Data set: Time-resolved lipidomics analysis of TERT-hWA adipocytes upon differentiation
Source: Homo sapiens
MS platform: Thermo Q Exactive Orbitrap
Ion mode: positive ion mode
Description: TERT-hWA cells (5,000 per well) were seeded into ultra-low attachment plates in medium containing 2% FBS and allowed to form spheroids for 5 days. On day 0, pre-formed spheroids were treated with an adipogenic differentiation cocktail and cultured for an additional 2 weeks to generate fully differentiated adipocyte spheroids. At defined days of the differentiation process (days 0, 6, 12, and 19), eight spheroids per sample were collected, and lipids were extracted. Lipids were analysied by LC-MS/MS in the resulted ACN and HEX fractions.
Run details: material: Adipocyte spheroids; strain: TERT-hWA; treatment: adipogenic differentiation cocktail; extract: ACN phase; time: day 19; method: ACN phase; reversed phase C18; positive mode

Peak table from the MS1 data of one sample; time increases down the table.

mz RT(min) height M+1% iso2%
455.3144 13.25 4.3e4 - -
278.1317 13.25 4.0e4 - -
330.2642 13.25 3.7e4 - -
536.8783 13.25 3.6e4 - -
703.8679 13.25 3.4e4 - -
754.5768 13.29 4.6e4 - -
265.1426 13.29 3.7e4 - -
286.2746 13.33 4.2e4 - -
397.1842 13.33 3.6e4 - -
756.5909 13.38 6.4e4 - -
640.8352 13.38 6.2e4 - -
276.1195 13.38 4.5e4 - -
285.2428 13.38 3.5e4 - -
799.6705 13.42 9.8e4 50 -
635.8805 13.42 4.8e4 - -
352.9834 13.42 3.6e4 - -
1032.7735 13.47 4.2e4 - -
407.2831 13.47 3.5e4 - -
652.6729 13.51 1.4e5 48 -
638.6572 13.51 1.2e5 39 -
596.6101 13.51 9.1e4 - -
659.5004 13.51 6.6e4 - -
624.6418 13.51 6.0e4 - -
420.2604 13.51 4.4e4 - -
672.5263 13.51 4.2e4 - -
373.0701 13.56 3.9e4 - -
819.1907 13.60 1.7e5 70 38
633.4864 13.60 1.0e5 - -
320.2438 13.60 4.1e4 - -
752.5584 13.65 7.5e4 - -
480.1587 13.65 3.8e4 - -
431.2381 13.69 4.6e4 - -
344.0352 13.69 3.9e4 - -
586.5418 13.74 8.0e4 - -
830.8093 13.74 4.6e4 - -
255.1212 13.74 3.9e4 - -
536.8793 13.74 3.7e4 - -
406.3299 13.74 3.6e4 - -
468.8161 13.83 4.1e4 - -
293.1365 13.83 3.6e4 - -
